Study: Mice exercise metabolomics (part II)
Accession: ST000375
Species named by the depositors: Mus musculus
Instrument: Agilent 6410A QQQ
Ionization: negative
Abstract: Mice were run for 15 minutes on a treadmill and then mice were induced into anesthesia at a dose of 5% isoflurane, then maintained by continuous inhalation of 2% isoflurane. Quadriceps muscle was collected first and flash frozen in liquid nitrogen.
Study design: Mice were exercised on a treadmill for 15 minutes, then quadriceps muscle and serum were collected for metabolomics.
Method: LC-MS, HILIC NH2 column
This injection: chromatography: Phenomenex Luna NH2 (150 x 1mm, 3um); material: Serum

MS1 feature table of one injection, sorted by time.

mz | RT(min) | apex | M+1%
372.098 | 10.98 | 1.1e3 | -
227.202 | 10.98 | 1.0e3 | -
553.129 | 11.00 | 2.2e3 | 35
127.052 | 11.00 | 1.9e3 | -
240.037 | 11.00 | 1.6e3 | -
840.194 | 11.00 | 1.2e3 | 63
130.994 | 11.00 | 1.0e3 | -
709.015 | 11.00 | 9.0e2 | -
953.113 | 11.00 | 8.7e2 | -
1027.323 | 11.02 | 3.4e3 | 54
329.086 | 11.02 | 2.7e3 | -
895.152 | 11.02 | 2.0e3 | 46
1085.283 | 11.02 | 1.7e3 | 48
218.055 | 11.02 | 1.2e3 | -
389.109 | 11.02 | 1.0e3 | -
330.084 | 11.02 | 9.6e2 | -
152.084 | 11.02 | 8.8e2 | -
495.170 | 11.03 | 3.7e3 | 22
137.036 | 11.03 | 1.6e3 | -
517.147 | 11.03 | 1.4e3 | -
650.063 | 11.03 | 9.9e2 | -
1145.237 | 11.03 | 8.8e2 | 36
837.194 | 11.05 | 4.3e3 | -
839.192 | 11.05 | 3.5e3 | -
307.038 | 11.05 | 2.7e3 | -
651.058 | 11.05 | 1.3e3 | 24
517.152 | 11.05 | 1.2e3 | -
174.064 | 11.05 | 1.1e3 | -
293.088 | 11.05 | 1.1e3 | -
230.987 | 11.05 | 1.0e3 | -
286.059 | 11.07 | 2.7e3 | -
308.107 | 11.07 | 1.8e3 | -
164.084 | 11.07 | 1.6e3 | -
489.164 | 11.07 | 1.1e3 | -
182.113 | 11.08 | 2.1e3 | -
306.047 | 11.08 | 1.2e3 | -
329.017 | 11.08 | 8.7e2 | -
649.061 | 11.10 | 3.6e3 | -
451.091 | 11.10 | 2.1e3 | -
957.094 | 11.10 | 8.9e2 | -
364.997 | 11.13 | 2.0e3 | -
398.976 | 11.15 | 4.0e3 | -
181.005 | 11.15 | 1.1e3 | -
456.935 | 11.17 | 1.7e3 | -
402.971 | 11.17 | 1.5e3 | -
193.055 | 11.17 | 1.4e3 | -
240.117 | 11.20 | 1.2e3 | -
460.929 | 11.20 | 1.1e3 | -
226.239 | 11.20 | 8.6e2 | -
179.058 | 11.22 | 2.1e3 | -
261.057 | 11.22 | 1.4e3 | -
208.072 | 11.23 | 1.2e3 | -
235.181 | 11.23 | 9.2e2 | -
131.084 | 11.25 | 1.2e3 | -
198.965 | 11.25 | 8.9e2 | -
469.102 | 11.30 | 2.2e3 | -
160.842 | 11.30 | 1.7e3 | -
256.853 | 11.33 | 1.0e3 | -
261.063 | 11.35 | 1.6e3 | -
248.050 | 11.37 | 1.3e3 | -
132.921 | 11.38 | 8.8e2 | -
150.887 | 11.40 | 1.5e3 | -
325.022 | 11.40 | 1.2e3 | -
268.802 | 11.40 | 8.7e2 | -
152.885 | 11.42 | 1.6e3 | -
297.075 | 11.42 | 1.1e3 | -
232.925 | 11.43 | 3.4e3 | -
249.040 | 11.45 | 4.1e3 | -
267.109 | 11.47 | 9.8e2 | -
198.895 | 11.48 | 1.1e3 | -
112.053 | 11.48 | 8.8e2 | -
230.988 | 11.50 | 1.0e3 | -
116.969 | 11.52 | 1.9e3 | -
121.029 | 11.52 | 1.0e3 | -
250.983 | 11.53 | 9.4e2 | -
285.098 | 11.55 | 1.8e3 | -
345.216 | 11.55 | 9.8e2 | -
232.999 | 11.55 | 9.2e2 | -
92.930 | 11.57 | 2.6e3 | -
170.835 | 11.57 | 9.4e2 | -
94.927 | 11.60 | 1.5e3 | -
235.182 | 11.60 | 9.6e2 | -
248.043 | 11.67 | 1.6e3 | -
176.047 | 11.67 | 1.1e3 | -
136.891 | 11.70 | 1.2e3 | -
165.041 | 11.72 | 1.9e3 | -
330.081 | 11.72 | 9.3e2 | -
276.049 | 11.72 | 9.3e2 | -
327.018 | 11.73 | 1.0e3 | -
199.171 | 11.75 | 8.8e2 | -
199.806 | 11.77 | 2.2e3 | -
723.495 | 11.77 | 1.8e3 | 56
285.094 | 11.80 | 1.9e3 | -
347.089 | 11.80 | 8.9e2 | -
719.466 | 11.82 | 3.7e3 | 46
194.908 | 11.82 | 1.3e3 | -
250.984 | 11.82 | 8.6e2 | -
149.046 | 11.83 | 3.6e3 | -
698.491 | 11.85 | 2.3e3 | -
274.054 | 11.85 | 2.2e3 | -
250.040 | 11.85 | 9.7e2 | -
721.478 | 11.87 | 1.3e3 | -
195.050 | 11.88 | 4.0e3 | -
157.125 | 11.88 | 2.3e3 | -
585.327 | 11.88 | 1.8e3 | 43
256.238 | 11.88 | 1.2e3 | -
601.322 | 11.90 | 1.7e3 | 35
263.056 | 11.90 | 1.4e3 | -
134.896 | 11.92 | 3.8e3 | -
258.924 | 11.92 | 9.3e2 | -
210.933 | 11.93 | 4.0e3 | -
417.073 | 11.93 | 1.1e3 | -
276.052 | 11.93 | 1.0e3 | -
170.835 | 11.95 | 1.6e3 | -
398.130 | 11.95 | 1.4e3 | -
699.493 | 11.97 | 1.7e3 | -
285.100 | 11.97 | 1.6e3 | -
329.094 | 11.97 | 1.1e3 | -
116.967 | 11.98 | 1.2e3 | -
136.894 | 11.98 | 1.2e3 | -
195.811 | 12.00 | 3.1e3 | -
683.476 | 12.00 | 2.5e3 | 45
743.462 | 12.02 | 1.1e3 | 54
288.067 | 12.02 | 1.1e3 | -
234.925 | 12.02 | 9.9e2 | -
258.921 | 12.02 | 9.6e2 | -
276.049 | 12.05 | 1.2e3 | -
263.059 | 12.07 | 1.2e3 | -
166.020 | 12.07 | 1.0e3 | -
695.470 | 12.08 | 2.2e3 | 50
307.069 | 12.10 | 1.3e3 | -
208.072 | 12.12 | 1.1e3 | -
487.285 | 12.13 | 1.2e3 | -
152.031 | 12.15 | 3.7e3 | -
193.057 | 12.15 | 1.4e3 | -
136.937 | 12.20 | 9.2e2 | -
276.054 | 12.23 | 1.1e3 | -
250.984 | 12.25 | 1.3e3 | -
308.100 | 12.27 | 2.7e3 | -
635.357 | 12.27 | 1.0e3 | -
647.466 | 12.28 | 4.4e3 | 39
210.935 | 12.28 | 3.1e3 | 14
288.072 | 12.28 | 8.9e2 | -
176.047 | 12.35 | 1.4e3 | -
258.924 | 12.35 | 1.0e3 | -
711.472 | 12.37 | 1.5e3 | 45
326.066 | 12.40 | 3.7e3 | 26
325.021 | 12.40 | 3.3e3 | -
136.893 | 12.40 | 1.4e3 | -
263.056 | 12.40 | 1.3e3 | -
171.140 | 12.40 | 1.2e3 | -
645.450 | 12.40 | 1.1e3 | -
115.076 | 12.40 | 9.7e2 | -
248.046 | 12.42 | 2.1e3 | -
669.453 | 12.45 | 1.0e3 | -
276.051 | 12.47 | 1.2e3 | -
641.427 | 12.48 | 2.2e3 | 43
337.076 | 12.48 | 1.8e3 | -
274.052 | 12.52 | 2.9e3 | -
233.926 | 12.53 | 1.5e3 | -
331.107 | 12.53 | 1.5e3 | -
330.081 | 12.55 | 1.3e3 | -
136.937 | 12.55 | 1.3e3 | -
341.035 | 12.57 | 1.2e3 | -
174.954 | 12.58 | 1.7e3 | -
258.921 | 12.58 | 1.3e3 | -
316.064 | 12.58 | 1.2e3 | -
250.042 | 12.58 | 9.7e2 | -
234.923 | 12.60 | 2.2e3 | -
326.031 | 12.60 | 8.6e2 | -
288.068 | 12.62 | 1.1e3 | -
316.066 | 12.65 | 1.1e3 | -
199.806 | 12.67 | 2.8e3 | -
170.834 | 12.67 | 1.4e3 | -
325.024 | 12.68 | 3.1e3 | -
195.041 | 12.68 | 1.1e3 | -
162.841 | 12.70 | 2.9e3 | -
317.095 | 12.70 | 9.2e2 | -
345.091 | 12.72 | 2.2e3 | -
134.868 | 12.72 | 1.3e3 | -
388.131 | 12.72 | 1.1e3 | -
287.057 | 12.72 | 9.1e2 | -
248.976 | 12.73 | 4.0e3 | -
274.057 | 12.73 | 2.5e3 | 20
194.911 | 12.73 | 1.3e3 | -
287.913 | 12.73 | 1.1e3 | -
154.948 | 12.75 | 2.6e3 | -
233.926 | 12.75 | 1.5e3 | -
195.044 | 12.75 | 8.8e2 | -
339.036 | 12.77 | 2.0e3 | -
503.275 | 12.77 | 1.2e3 | -
347.092 | 12.77 | 1.0e3 | -
193.054 | 12.82 | 1.2e3 | -
195.812 | 12.85 | 3.9e3 | -
256.240 | 12.85 | 1.3e3 | -
312.908 | 12.85 | 1.0e3 | -
137.038 | 12.87 | 3.1e3 | -
261.060 | 12.87 | 2.5e3 | -
515.288 | 12.87 | 8.7e2 | -
194.908 | 12.88 | 1.1e3 | -
288.911 | 12.90 | 3.1e3 | -
170.835 | 12.90 | 1.4e3 | -
174.959 | 12.90 | 1.2e3 | -
195.040 | 12.90 | 1.1e3 | -
161.844 | 12.90 | 9.9e2 | -
470.256 | 12.92 | 1.4e3 | -
209.935 | 12.92 | 1.3e3 | -
501.262 | 12.92 | 9.5e2 | -
389.124 | 12.92 | 8.8e2 | -
357.106 | 12.93 | 4.4e3 | -
234.925 | 12.95 | 1.5e3 | -
168.839 | 12.95 | 1.1e3 | -
364.890 | 12.95 | 9.1e2 | -
501.269 | 12.97 | 9.3e2 | -
325.021 | 12.98 | 3.4e3 | -
250.981 | 12.98 | 1.5e3 | -
288.067 | 12.98 | 1.2e3 | -
172.834 | 12.98 | 1.1e3 | -
116.967 | 13.00 | 1.1e3 | -
515.282 | 13.00 | 1.0e3 | -
160.843 | 13.02 | 3.4e3 | -
274.054 | 13.02 | 2.9e3 | -
261.058 | 13.02 | 2.7e3 | -
132.870 | 13.02 | 1.5e3 | -
164.837 | 13.02 | 1.1e3 | -
967.003 | 13.03 | 2.4e3 | -
258.924 | 13.03 | 1.1e3 | -
159.848 | 13.03 | 8.6e2 | -
327.016 | 13.07 | 1.1e3 | -
958.976 | 13.08 | 1.2e3 | -
255.825 | 13.15 | 9.3e2 | -
189.990 | 13.17 | 3.6e3 | -
287.049 | 13.17 | 2.8e3 | -
227.943 | 13.17 | 1.2e3 | -
193.055 | 13.17 | 1.1e3 | -
71.015 | 13.17 | 9.5e2 | -
154.013 | 13.18 | 4.2e3 | -
88.043 | 13.18 | 2.2e3 | -
169.988 | 13.18 | 2.2e3 | -
303.028 | 13.18 | 1.8e3 | -
205.964 | 13.18 | 1.1e3 | -
115.004 | 13.20 | 3.1e3 | -
169.986 | 13.20 | 2.0e3 | -
114.021 | 13.20 | 1.3e3 | -
143.108 | 13.20 | 1.2e3 | -
329.095 | 13.22 | 9.8e2 | -
164.835 | 13.22 | 8.8e2 | -
136.938 | 13.23 | 9.4e2 | -
257.819 | 13.23 | 9.0e2 | -
124.014 | 13.25 | 1.2e3 | -
115.078 | 13.25 | 9.3e2 | -
132.937 | 13.25 | 8.6e2 | -
301.068 | 13.28 | 1.1e3 | -
141.019 | 13.30 | 2.0e3 | -
316.078 | 13.30 | 9.2e2 | -
446.229 | 13.30 | 9.0e2 | -
353.038 | 13.33 | 3.5e3 | 15
241.963 | 13.33 | 3.4e3 | -
102.059 | 13.33 | 3.0e3 | -
369.012 | 13.33 | 2.5e3 | -
375.020 | 13.33 | 1.6e3 | -
186.005 | 13.33 | 9.1e2 | -
102.057 | 13.35 | 3.4e3 | -
206.005 | 13.35 | 3.0e3 | -
390.997 | 13.35 | 1.8e3 | -
243.958 | 13.35 | 1.4e3 | -
257.935 | 13.37 | 2.5e3 | -
221.977 | 13.37 | 2.3e3 | -
523.078 | 13.38 | 1.6e3 | -
487.100 | 13.40 | 1.4e3 | -
375.085 | 13.40 | 1.1e3 | -
525.072 | 13.40 | 9.9e2 | -
428.029 | 13.40 | 9.8e2 | -
134.897 | 13.42 | 3.0e3 | -
136.894 | 13.42 | 1.1e3 | -
258.924 | 13.42 | 9.1e2 | -
255.822 | 13.43 | 9.7e2 | -
286.913 | 13.50 | 2.6e3 | -
503.276 | 13.50 | 1.1e3 | -
562.034 | 13.50 | 1.1e3 | -
444.239 | 13.50 | 9.1e2 | -
736.033 | 13.52 | 3.2e3 | 30
470.256 | 13.52 | 1.5e3 | 32
578.014 | 13.53 | 2.9e3 | 21
576.029 | 13.53 | 2.3e3 | -
720.060 | 13.53 | 1.6e3 | 34
160.063 | 13.53 | 1.5e3 | -
489.280 | 13.53 | 1.3e3 | -
698.082 | 13.53 | 1.2e3 | -
276.052 | 13.53 | 1.2e3 | -
316.068 | 13.53 | 1.0e3 | -
288.068 | 13.53 | 9.5e2 | -
513.296 | 13.53 | 8.7e2 | -
487.285 | 13.55 | 2.1e3 | -
331.107 | 13.55 | 1.7e3 | -
327.018 | 13.55 | 1.2e3 | -
635.357 | 13.55 | 1.0e3 | -
388.133 | 13.55 | 9.5e2 | -
501.265 | 13.55 | 8.7e2 | -
174.956 | 13.55 | 8.7e2 | -
261.058 | 13.57 | 2.5e3 | 19
208.935 | 13.58 | 4.0e3 | -
157.123 | 13.58 | 1.5e3 | -
330.081 | 13.58 | 1.2e3 | -
250.982 | 13.63 | 1.6e3 | -
257.819 | 13.63 | 1.0e3 | -
236.865 | 13.63 | 8.8e2 | -
982.017 | 13.67 | 3.4e3 | -
329.094 | 13.67 | 8.9e2 | -
220.888 | 13.68 | 1.1e3 | -
263.056 | 13.68 | 1.0e3 | -
234.921 | 13.68 | 9.0e2 | -
345.093 | 13.75 | 1.6e3 | -
472.254 | 13.75 | 9.1e2 | -
623.349 | 13.77 | 2.4e3 | 41
132.939 | 13.77 | 1.8e3 | -
263.052 | 13.78 | 1.1e3 | -
176.048 | 13.78 | 1.1e3 | -
60.995 | 13.78 | 1.1e3 | -
316.064 | 13.78 | 9.3e2 | -
958.970 | 13.83 | 1.2e3 | -
110.901 | 13.83 | 1.1e3 | -
115.079 | 13.83 | 9.6e2 | -
72.972 | 13.85 | 9.9e2 | -
154.916 | 13.87 | 2.4e3 | -
156.993 | 13.87 | 1.5e3 | -
136.891 | 13.87 | 9.4e2 | -
341.033 | 13.87 | 8.8e2 | -
236.862 | 13.88 | 2.0e3 | -
1040.038 | 13.88 | 1.5e3 | -
327.021 | 13.90 | 1.3e3 | -
162.848 | 13.93 | 1.6e3 | -
60.999 | 13.93 | 1.4e3 | -
116.968 | 13.93 | 1.4e3 | -
176.056 | 13.93 | 1.2e3 | -
172.968 | 13.95 | 4.2e3 | -
146.054 | 13.95 | 1.8e3 | -
108.910 | 13.95 | 1.4e3 | -
92.937 | 13.95 | 8.7e2 | -
132.946 | 13.97 | 2.0e3 | -
157.000 | 13.97 | 1.7e3 | -
470.264 | 13.97 | 1.1e3 | -
160.850 | 13.98 | 2.5e3 | -
143.115 | 13.98 | 9.6e2 | -
112.903 | 13.98 | 8.9e2 | -
433.302 | 14.00 | 9.4e2 | -
331.108 | 14.02 | 1.1e3 | -
276.051 | 14.02 | 9.9e2 | -
160.844 | 14.03 | 2.2e3 | -
250.980 | 14.03 | 1.2e3 | -
195.813 | 14.05 | 3.1e3 | -
248.045 | 14.05 | 1.5e3 | -
210.928 | 14.05 | 1.1e3 | -
182.060 | 14.05 | 9.8e2 | -
171.139 | 14.05 | 9.6e2 | -
263.049 | 14.05 | 9.3e2 | -
325.022 | 14.07 | 2.4e3 | -
208.937 | 14.07 | 1.7e3 | -
162.842 | 14.08 | 2.0e3 | -
286.913 | 14.08 | 1.5e3 | -
339.037 | 14.08 | 1.5e3 | -
225.099 | 14.08 | 1.3e3 | -
327.018 | 14.08 | 1.1e3 | -
112.898 | 14.08 | 1.0e3 | -
198.906 | 14.08 | 9.2e2 | -
274.055 | 14.10 | 2.3e3 | -
199.807 | 14.10 | 1.7e3 | -
958.976 | 14.12 | 1.2e3 | -
96.972 | 14.13 | 1.1e3 | -
143.110 | 14.15 | 1.3e3 | -
312.791 | 14.15 | 9.7e2 | -
154.918 | 14.17 | 3.6e3 | -
595.319 | 14.17 | 3.2e3 | 38
138.944 | 14.17 | 1.8e3 | -
503.279 | 14.17 | 9.2e2 | -
263.052 | 14.20 | 8.7e2 | -
619.317 | 14.22 | 9.1e2 | -
92.933 | 14.23 | 1.5e3 | -
220.890 | 14.30 | 2.2e3 | -
250.982 | 14.30 | 1.2e3 | -
331.104 | 14.30 | 1.2e3 | -
134.929 | 14.32 | 1.1e3 | -
141.020 | 14.33 | 1.3e3 | -
256.239 | 14.33 | 9.4e2 | -
312.794 | 14.35 | 1.7e3 | -
90.939 | 14.35 | 1.1e3 | -
172.884 | 14.35 | 1.0e3 | -
304.781 | 14.40 | 1.8e3 | -
248.976 | 14.47 | 4.5e3 | -
114.982 | 14.47 | 1.3e3 | -
255.078 | 14.48 | 1.8e3 | -
210.927 | 14.48 | 1.3e3 | -
250.979 | 14.48 | 9.3e2 | -
228.850 | 14.50 | 1.9e3 | -
445.055 | 14.50 | 1.8e3 | -
387.120 | 14.52 | 2.7e3 | -
425.074 | 14.52 | 1.2e3 | -
143.109 | 14.52 | 1.1e3 | -
433.296 | 14.52 | 1.0e3 | -
168.915 | 14.52 | 8.7e2 | -
